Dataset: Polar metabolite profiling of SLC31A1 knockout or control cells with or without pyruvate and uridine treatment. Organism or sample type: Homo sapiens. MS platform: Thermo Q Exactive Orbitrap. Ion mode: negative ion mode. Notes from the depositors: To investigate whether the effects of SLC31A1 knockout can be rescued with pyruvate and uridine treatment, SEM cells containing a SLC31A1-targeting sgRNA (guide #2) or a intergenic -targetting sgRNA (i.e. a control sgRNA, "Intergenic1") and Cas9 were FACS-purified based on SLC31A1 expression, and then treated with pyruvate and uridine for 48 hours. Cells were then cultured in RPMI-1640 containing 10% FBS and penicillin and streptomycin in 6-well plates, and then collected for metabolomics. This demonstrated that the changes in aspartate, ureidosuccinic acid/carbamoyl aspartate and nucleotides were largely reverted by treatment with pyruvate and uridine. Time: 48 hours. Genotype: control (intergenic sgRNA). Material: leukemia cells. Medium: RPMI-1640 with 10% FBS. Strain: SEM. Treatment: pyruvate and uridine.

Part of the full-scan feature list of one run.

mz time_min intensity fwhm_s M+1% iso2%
258.088 4.39 4.7e6 12 - -
153.988 4.39 2.3e6 15 - -
257.936 4.41 2.6e6 13 - -
153.993 4.41 9.9e6 6 - -
306.967 4.41 3.6e6 13 - -
212.018 4.41 2.4e6 58 - -
246.985 4.41 1.8e6 9 - -
178.987 4.41 1.7e6 6 - -
232.974 4.43 1.6e7 109 - -
258.092 4.44 6.3e6 12 - -
189.992 4.44 2.9e6 37 - -
259.971 4.44 2.6e6 40 - -
353.975 4.44 1.9e6 12 - -
138.968 4.44 1.6e6 15 - -
307.023 4.46 2.5e6 7 - -
196.979 4.46 2.0e7 109 - -
351.979 4.46 2.0e7 109 - -
262.988 4.46 2.8e6 41 - -
395.035 4.48 3.8e6 13 - -
396.022 4.48 1.9e6 13 - -
201.992 4.49 7.6e6 95 - -
215.995 4.49 5.8e6 108 - -
94.996 4.49 5.2e6 38 - -
154.995 4.49 2.8e6 16 - -
197.977 4.49 2.5e6 18 - -
139.023 4.49 2.4e6 30 - -
243.985 4.49 2.3e6 22 - -
168.046 4.49 1.9e6 10 - -
206.990 4.49 1.6e6 10 - -
258.010 4.51 8.1e6 16 - -
203.995 4.51 7.6e6 106 - -
106.996 4.51 5.4e6 12 - -
201.021 4.51 3.0e6 109 - -
275.013 4.51 1.7e6 7 - -
176.984 4.51 1.6e6 16 - -
227.005 4.53 1.6e7 105 - -
242.982 4.54 1.9e7 106 - -
140.982 4.54 1.7e7 40 - -
352.971 4.54 1.3e7 100 - -
107.991 4.54 8.1e6 117 - -
